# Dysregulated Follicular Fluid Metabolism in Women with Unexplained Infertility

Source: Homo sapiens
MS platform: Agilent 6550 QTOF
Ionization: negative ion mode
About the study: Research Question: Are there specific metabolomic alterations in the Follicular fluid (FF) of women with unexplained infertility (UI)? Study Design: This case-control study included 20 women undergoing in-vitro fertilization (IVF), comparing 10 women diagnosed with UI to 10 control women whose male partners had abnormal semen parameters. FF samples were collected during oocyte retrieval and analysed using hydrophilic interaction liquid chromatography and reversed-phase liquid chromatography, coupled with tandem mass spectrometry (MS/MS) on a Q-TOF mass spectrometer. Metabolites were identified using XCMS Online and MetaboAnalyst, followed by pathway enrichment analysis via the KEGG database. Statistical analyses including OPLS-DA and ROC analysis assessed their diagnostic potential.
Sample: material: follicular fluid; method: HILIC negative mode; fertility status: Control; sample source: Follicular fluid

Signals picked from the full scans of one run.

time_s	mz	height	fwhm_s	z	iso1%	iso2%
1138	419.1161	6.4e2	96	-	-	-
1138	699.0004	6.3e2	34	-	-	-
1138	937.0011	5.3e2	30	-	-	-
1138	600.9940	5.0e2	16	-	-	-
1140	671.0026	8.4e2	56	-	-	-
1140	707.0015	8.1e2	107	-	-	-
1140	343.0596	7.6e2	21	-	-	-
1140	528.2120	7.4e2	123	-	-	-
1140	281.0493	6.7e2	79	-	-	-
1140	809.0042	6.6e2	92	-	-	-
1140	267.1394	6.4e2	72	-	-	-
1140	873.0074	5.8e2	62	-	-	-
1140	941.0091	5.7e2	36	-	-	-
1142	784.9991	7.9e2	91	-	-	-
1142	843.0101	7.6e2	23	-	-	-
1142	610.9896	7.5e2	69	-	-	-
1142	488.1558	7.1e2	92	-	-	-
1142	875.0043	6.7e2	81	-	-	-
1142	208.8397	6.7e2	36	-	-	-
1142	649.0107	6.3e2	27	-	-	-
1142	805.0032	6.3e2	34	-	-	-
1142	841.0168	6.2e2	22	-	-	-
1142	651.0033	6.2e2	24	-	-	-
1142	665.0052	5.5e2	19	-	-	-
1142	193.0485	5.4e2	14	-	-	-
1143	682.9958	7.0e2	24	-	-	-
1143	684.9959	7.0e2	92	-	-	-
1143	889.0064	6.8e2	101	-	-	-
1143	845.0033	6.7e2	50	-	-	-
1143	821.0074	6.6e2	36	-	-	-
1143	690.9986	6.2e2	71	-	-	-
1143	487.0596	5.7e2	22	-	-	-
1143	629.3730	5.1e2	11	-	-	-
1146	217.0204	1.0e3	177	-	-	-
1146	754.9941	8.2e2	112	-	-	-
1146	255.0432	7.6e2	26	-	-	-
1146	851.0073	7.2e2	38	-	-	-
1146	678.9804	6.6e2	21	-	-	-
1146	911.0105	6.4e2	31	-	-	-
1146	573.0025	6.3e2	49	-	-	-
1146	839.0019	6.1e2	45	-	-	-
1146	586.9979	5.8e2	51	-	-	-
1146	951.0057	5.5e2	37	-	-	-
1146	464.9873	5.1e2	26	-	-	-
1149	123.8980	1.7e3	184	-	-	-
1149	362.1280	1.2e3	98	-	-	-
1149	253.0130	1.1e3	94	-	-	-
1149	119.0137	1.0e3	135	-	-	-
1149	736.9970	9.0e2	83	-	-	-
1149	620.9921	8.1e2	92	-	-	-
1149	720.9968	8.0e2	124	-	-	-
1149	728.9939	7.6e2	18	-	-	-
1149	667.0058	6.5e2	18	-	-	-
1149	891.0112	6.3e2	94	-	-	-
1149	630.9832	6.2e2	25	-	-	-
1149	576.9739	5.9e2	12	-	-	-
1149	530.9863	5.6e2	13	-	-	-
1149	963.0033	5.3e2	13	-	-	-
1151	570.9953	7.0e2	16	-	-	-
1151	919.0086	7.0e2	43	-	-	-
1151	759.0073	6.7e2	15	-	-	-
1151	927.0138	6.4e2	121	-	-	-
1151	634.9983	6.1e2	64	-	-	-
1151	510.9932	6.0e2	15	-	-	-
1151	745.5262	5.8e2	20	-	-	-
1151	600.9869	5.7e2	24	-	-	-
1151	436.0614	5.0e2	9	-	-	-
1153	261.0497	1.4e3	265	-	-	-
1153	739.0040	8.0e2	30	-	-	-
1153	750.9956	7.7e2	76	-	-	-
1153	819.0018	7.5e2	110	-	-	-
1153	528.9888	7.4e2	107	-	-	-
1153	815.0059	7.3e2	67	-	-	-
1153	501.1663	7.0e2	142	-	-	-
1153	554.9968	6.8e2	42	-	-	-
1153	857.0090	6.6e2	27	-	-	-
1153	375.0968	6.3e2	32	-	-	-
1153	123.9450	6.2e2	12	-	-	-
1153	524.9899	6.0e2	13	-	-	-
1153	847.0053	6.0e2	39	-	-	-
1154	485.1662	1.0e3	45	-	-	-
1154	323.0224	1.0e3	117	-	-	-
1154	341.1887	7.7e2	19	-	-	-
1154	731.5095	7.6e2	90	-	-	-
1154	575.0027	7.5e2	20	-	-	-
1154	839.0115	6.9e2	9	-	-	-
1154	568.9890	6.7e2	18	-	-	-
1154	461.1547	6.7e2	100	-	-	-
1154	935.0159	6.2e2	9	-	-	-
1154	415.1382	6.1e2	14	-	-	-
1154	939.0003	5.8e2	35	-	-	-
1154	747.0103	5.6e2	15	-	-	-
1154	490.9880	5.5e2	12	-	-	-
1155	238.0447	1.9e3	192	-	-	-
1155	275.0458	1.8e3	203	-	-	-
1155	442.1315	8.7e2	45	-	-	-
1155	689.0032	7.9e2	37	-	-	-
1155	263.0455	7.6e2	31	-	-	-
1155	669.0055	7.4e2	43	-	-	-
1155	298.0261	6.8e2	11	-	-	-
1155	215.0174	5.9e2	15	-	-	-
1155	618.9939	5.8e2	12	-	-	-
1155	973.0068	5.1e2	10	-	-	-
1158	309.0435	1.2e3	163	-	-	-
1158	340.0377	9.6e2	95	-	-	-
1158	804.9888	8.2e2	19	-	-	-
1158	333.0945	7.8e2	35	-	-	-
1158	849.0063	6.9e2	93	-	-	-
1158	820.9986	6.9e2	13	-	-	-
1158	397.2215	6.9e2	47	-	-	-
1158	650.9955	6.9e2	11	-	-	-
1158	542.9920	6.3e2	14	-	-	-
1158	917.0010	5.9e2	13	-	-	-
1158	467.3006	5.6e2	18	-	-	-
1158	956.9945	5.5e2	16	-	-	-
1158	544.1953	4.7e2	19	-	-	-
1161	374.0823	8.8e2	72	-	-	-
1161	617.0533	8.5e2	65	-	-	-
1161	646.2320	7.9e2	156	-	-	-
1161	495.2928	7.7e2	130	-	-	-
1161	717.0006	7.6e2	56	-	-	-
1161	649.0033	7.4e2	35	-	-	-
1161	757.0002	7.1e2	100	-	-	-
1161	863.0101	7.0e2	64	-	-	-
1161	713.0058	6.4e2	18	-	-	-
1161	403.1265	6.1e2	21	-	-	-
1161	513.1686	6.0e2	51	-	-	-
1161	727.0023	6.0e2	23	-	-	-
1161	138.0159	5.9e2	19	-	-	-
1161	594.9859	5.9e2	14	-	-	-
1161	474.1602	5.6e2	13	-	-	-
1161	385.1220	5.3e2	18	-	-	-
1162	319.0830	1.5e3	228	-	-	-
1162	330.0800	1.3e3	109	-	-	-
1162	177.0367	9.2e2	12	-	-	-
1162	738.9913	7.3e2	21	-	-	-
1162	604.9976	7.0e2	92	-	-	-
1162	931.0097	6.9e2	52	-	-	-
1162	867.0124	6.5e2	33	-	-	-
1162	714.9912	5.4e2	16	-	-	-
1162	548.9931	5.3e2	14	-	-	-
1162	860.9905	5.0e2	20	-	-	-
1164	386.1391	1.2e3	146	-	-	-
1164	756.9903	7.3e2	44	-	-	-
1164	678.9923	7.0e2	103	-	-	-
1164	360.0908	7.0e2	9	-	-	-
1164	887.0016	6.9e2	66	-	-	-
1164	584.9954	6.8e2	39	-	-	-
1164	186.0718	6.6e2	23	-	-	-
1164	168.0285	6.5e2	8	-	-	-
1164	979.0196	5.6e2	27	-	-	-
1164	116.9920	5.4e2	7	-	-	-
1164	961.0123	4.7e2	12	-	-	-
1165	307.0282	1.5e3	203	-	-	-
1165	811.0018	8.1e2	134	-	-	-
1165	773.0006	7.7e2	18	-	-	-
1165	318.0878	7.1e2	49	-	-	-
1165	696.9920	7.1e2	33	-	-	-
1165	358.0819	7.0e2	61	-	-	-
1165	672.9984	6.9e2	34	-	-	-
1165	869.0069	6.7e2	75	-	-	-
1165	843.0280	6.0e2	19	-	-	-
1165	576.9916	5.9e2	13	-	-	-
1166	190.9929	9.1e2	69	-	-	-
1166	835.0040	7.7e2	89	-	-	-
1166	698.9935	7.5e2	21	-	-	-
1166	821.0085	6.8e2	41	-	-	-
1166	590.9924	6.6e2	50	-	-	-
1166	147.0039	6.5e2	26	-	-	-
1166	982.9982	5.4e2	17	-	-	-
1166	432.1300	4.9e2	15	-	-	-
1167	669.0055	8.4e2	43	-	-	-
1167	813.0044	8.3e2	71	-	-	-
1167	415.0473	8.3e2	133	-	-	-
1167	742.9971	8.1e2	101	-	-	-
1167	646.9815	7.1e2	71	-	-	-
1167	134.0427	6.6e2	51	-	-	-
1167	556.9919	6.6e2	24	-	-	-
1167	845.0157	6.6e2	34	-	-	-
1167	193.0477	6.3e2	19	-	-	-
1167	658.9948	6.1e2	36	-	-	-
1167	360.1256	5.7e2	11	-	-	-
1169	431.1606	1.0e3	59	-	-	-
1169	118.0257	9.6e2	203	-	-	-
1169	853.0058	8.2e2	48	-	-	-
1169	654.9984	8.0e2	23	-	-	-
1169	681.0043	6.7e2	44	-	-	-
1169	805.0032	6.6e2	26	-	-	-
1169	923.0129	6.6e2	24	-	-	-
1169	905.0039	5.5e2	16	-	-	-
1172	318.0531	1.1e3	109	-	-	-
1172	792.9967	7.3e2	19	-	-	-
1172	574.9966	6.9e2	37	-	-	-
1172	384.1292	6.8e2	54	-	-	-
1172	372.1266	6.6e2	36	-	-	-
1172	842.9918	6.1e2	18	-	-	-
1172	866.9944	6.1e2	25	-	-	-
1172	582.9838	6.1e2	30	-	-	-
1172	514.1987	6.0e2	12	-	-	-
1172	893.0024	5.7e2	56	-	-	-
1172	969.0057	5.6e2	11	-	-	-
1172	987.0111	5.4e2	25	-	-	-
1173	825.0079	8.2e2	52	-	-	-
1173	128.9944	7.7e2	11	-	-	-
1173	710.9952	7.4e2	35	-	-	-
1173	873.0060	7.2e2	33	-	-	-
1173	767.0006	6.6e2	102	-	-	-
1173	690.9914	6.3e2	55	-	-	-
1173	939.0146	5.9e2	17	-	-	-
1173	792.9849	5.4e2	15	-	-	-
1173	941.0213	5.2e2	37	-	-	-
1176	849.6398	1.7e3	152	-	-	-
1176	847.6293	1.7e3	146	-	-	-
1176	290.0580	1.4e3	175	-	-	-
1176	692.9937	8.7e2	142	-	-	-
1176	707.0065	8.4e2	13	-	-	-
1176	715.0019	7.5e2	69	-	-	-
1176	909.0125	6.0e2	41	-	-	-
1176	573.2358	6.0e2	24	-	-	-
1176	703.4772	5.8e2	32	-	-	-
1176	544.9833	5.8e2	18	-	-	-
1176	927.0296	5.8e2	22	-	-	-
1176	951.0079	4.9e2	16	-	-	-
1176	957.0164	4.6e2	9	-	-	-
1177	233.9978	1.7e3	110	-	-	-
1177	330.0780	1.1e3	87	-	-	-
1177	168.0270	8.2e2	55	-	-	-
1177	624.9919	8.0e2	89	-	-	-
1177	682.9966	7.8e2	26	-	-	-
1177	863.0118	7.2e2	34	-	-	-
1177	528.2128	7.1e2	57	-	-	-
1177	510.9911	6.8e2	53	-	-	-
1177	556.2086	6.3e2	27	-	-	-
1177	266.9824	6.2e2	18	-	-	-
1177	365.0339	6.2e2	16	-	-	-
1177	779.0097	6.0e2	26	-	-	-
1177	712.9858	5.9e2	23	-	-	-
1177	959.0121	5.9e2	15	-	-	-
1178	190.0094	2.1e3	206	-	-	-
1178	750.9936	7.0e2	34	-	-	-
1178	731.5088	6.6e2	32	-	-	-
1178	298.0240	6.4e2	24	-	-	-
1178	854.9948	6.3e2	41	-	-	-
1178	544.1955	5.5e2	39	-	-	-
1178	239.0489	5.1e2	21	-	-	-
1181	251.0301	1.9e3	187	-	-	-
1181	443.1624	9.9e2	64	-	-	-
1181	848.6326	9.7e2	147	-	-	-
1181	438.2712	9.4e2	160	-	-	-
1181	722.9989	8.4e2	39	-	-	-
1181	560.9956	7.6e2	42	-	-	-
1181	745.0065	6.9e2	52	-	-	-
1181	304.0549	6.7e2	24	-	-	-
1181	571.0006	6.4e2	30	-	-	-
1181	442.1339	6.1e2	10	-	-	-
1181	557.0018	6.0e2	29	-	-	-
1181	813.1323	6.0e2	34	-	-	-
1181	585.0041	4.9e2	21	-	-	-
1185	821.6131	1.5e3	120	-	-	-
1185	425.0791	1.2e3	94	-	-	-
1185	760.9918	9.0e2	102	-	-	-
1185	449.1635	7.7e2	160	-	-	-
1185	726.9915	7.2e2	21	-	-	-
1185	852.9918	6.6e2	33	-	-	-
1185	360.1287	6.4e2	53	-	-	-
1185	891.0125	5.6e2	21	-	-	-
1185	174.0537	5.5e2	18	-	-	-
1188	401.1258	9.9e2	129	-	-	-
1188	177.0341	7.3e2	35	-	-	-
1188	797.0003	7.2e2	85	-	-	-
1188	819.0092	6.7e2	20	-	-	-
1188	481.1240	6.4e2	53	-	-	-
1188	917.0017	6.3e2	18	-	-	-
1188	951.5569	6.3e2	68	-	-	-
1188	632.9999	5.9e2	31	-	-	-
1191	622.9893	9.0e2	118	-	-	-
1191	824.9944	8.4e2	94	-	-	-
1191	419.1185	6.5e2	49	-	-	-
1191	553.0009	6.3e2	60	-	-	-
1191	576.9927	6.0e2	25	-	-	-
1191	987.0148	4.7e2	17	-	-	-
1195	488.1570	8.4e2	73	-	-	-
1195	603.0027	8.2e2	50	-	-	-
1195	774.9996	8.0e2	56	-	-	-
1195	822.6164	7.5e2	84	-	-	-
1195	619.0057	7.3e2	32	-	-	-
1195	795.0061	7.2e2	40	-	-	-
1195	699.0055	7.1e2	23	-	-	-
1195	499.3530	6.8e2	116	-	-	-
1195	933.0006	6.1e2	25	-	-	-
1195	833.0145	6.0e2	40	-	-	-
1195	586.9960	5.7e2	21	-	-	-
1195	973.0356	5.5e2	29	-	-	-
1195	472.1621	4.8e2	21	-	-	-
1198	485.1717	1.2e3	191	-	-	-
1198	850.6438	8.8e2	128	-	-	-
1198	267.1412	8.5e2	24	-	-	-
1198	635.0037	7.6e2	51	-	-	-
1198	208.8393	7.6e2	68	-	-	-
1198	281.0493	7.3e2	50	-	-	-
1198	636.9922	7.2e2	21	-	-	-
1198	895.0147	7.1e2	67	-	-	-
1198	829.0086	6.9e2	40	-	-	-
1198	771.0064	6.6e2	33	-	-	-
1198	478.9960	6.3e2	52	-	-	-
1198	737.5221	5.9e2	56	-	-	-
1202	321.0720	1.2e3	43	-	-	-
1202	688.9964	8.4e2	27	-	-	-
1202	757.0048	8.3e2	33	-	-	-
1202	835.6292	8.1e2	83	-	-	-
1202	443.1586	7.3e2	35	-	-	-
1202	138.0163	7.1e2	30	-	-	-
1202	375.0939	6.8e2	45	-	-	-
1202	154.8757	6.1e2	39	-	-	-
1202	917.0171	6.0e2	41	-	-	-
1206	760.9825	8.7e2	18	-	-	-
1206	575.0049	7.9e2	18	-	-	-
1206	387.0897	7.7e2	19	-	-	-
1206	390.3050	7.4e2	84	-	-	-
1206	809.0101	6.5e2	21	-	-	-
1206	743.0057	6.3e2	31	-	-	-
1206	773.5537	6.3e2	30	-	-	-
1206	353.1311	5.9e2	36	-	-	-
1206	971.0140	5.5e2	14	-	-	-
1209	772.9911	7.7e2	39	-	-	-
1209	637.0616	6.7e2	168	-	-	-
1209	651.0028	6.4e2	46	-	-	-
1209	445.1642	6.1e2	43	-	-	-
1212	327.1893	1.4e3	50	-	-	-
1212	333.0969	7.8e2	23	-	-	-
1212	358.0849	6.3e2	31	-	-	-
1217	857.0075	7.9e2	39	-	-	-
1217	439.2736	7.5e2	160	-	-	-
1217	910.9998	6.9e2	20	-	-	-
1217	514.2008	6.8e2	33	-	-	-
1220	389.1075	1.5e3	73	-	-	-
1220	383.1698	7.7e2	88	-	-	-
1220	710.0855	7.1e2	25	-	-	-
1221	368.2384	1.2e3	234	-	-	-
1221	284.7667	9.1e2	38	-	-	-
1221	707.0028	8.4e2	26	-	-	-
1221	870.9947	7.7e2	15	-	-	-
1221	546.9802	7.5e2	45	-	-	-
1222	860.9956	9.3e2	23	-	-	-
1222	983.0070	8.0e2	14	-	-	-
1226	709.0771	1.4e3	43	-	-	-
1226	930.9992	9.7e2	36	-	-	-
1226	277.0456	8.1e2	70	-	-	-
1229	731.0012	1.4e3	65	-	-	-
1229	702.9989	1.2e3	85	-	-	-
1231	438.9786	1.5e3	40	-	-	-
1231	562.9877	1.2e3	57	-	-	-
1231	754.9993	1.1e3	78	-	-	-
1231	646.9838	1.1e3	20	-	-	-
1231	656.9947	1.1e3	143	-	-	-
1231	524.9857	1.1e3	21	-	-	-
1231	726.9943	1.0e3	18	-	-	-
1231	891.0024	1.0e3	50	-	-	-
1231	431.1641	1.0e3	9	-	-	-
1231	975.0010	9.8e2	25	-	-	-
1231	488.9738	9.8e2	19	-	-	-
1231	283.2572	9.5e2	146	-	-	-
1231	542.9881	9.2e2	29	-	-	-
1231	782.0034	8.3e2	16	-	-	-
1232	325.0086	2.0e3	31	-	-	-
1232	406.9721	1.7e3	21	-	-	-
1232	584.9897	1.5e3	43	-	-	-
1232	634.9920	1.4e3	54	-	-	-
1232	534.9880	1.4e3	43	-	-	-
1232	596.9878	1.4e3	58	-	-	-
1232	652.9948	1.3e3	80	-	-	-
1232	628.9943	1.3e3	51	-	-	-
1232	678.9883	1.3e3	47	-	-	-
1232	602.9932	1.3e3	85	-	-	-
1232	642.9953	1.3e3	71	-	-	-
1232	361.0944	1.3e3	209	-	-	-
1232	566.9901	1.3e3	66	-	-	-
1232	724.9996	1.3e3	25	-	-	-
1232	789.0032	1.3e3	86	-	-	-
1232	712.9996	1.3e3	44	-	-	-
1232	758.9966	1.2e3	109	-	-	-
1232	462.9831	1.2e3	12	-	-	-
1232	590.9882	1.2e3	50	-	-	-
1232	666.9925	1.2e3	32	-	-	-
1232	532.9824	1.2e3	53	-	-	-
1232	815.0056	1.2e3	100	-	-	-
1232	644.9958	1.1e3	68	-	-	-
1232	612.9913	1.1e3	32	-	-	-
1232	215.0263	1.1e3	22	-	-	-
1232	818.9988	1.1e3	19	-	-	-
1232	604.9905	1.0e3	140	-	-	-
1232	821.0005	1.0e3	64	-	-	-
1232	902.0124	7.5e2	20	-	-	-
1234	390.9760	1.9e3	34	-	-	-
1234	578.9912	1.7e3	44	-	-	-
1234	564.9830	1.6e3	33	-	-	-
1234	422.9820	1.5e3	28	-	-	-
1234	372.9852	1.5e3	41	-	-	-
1234	520.9816	1.5e3	44	-	-	-
1234	610.9930	1.5e3	88	-	-	-
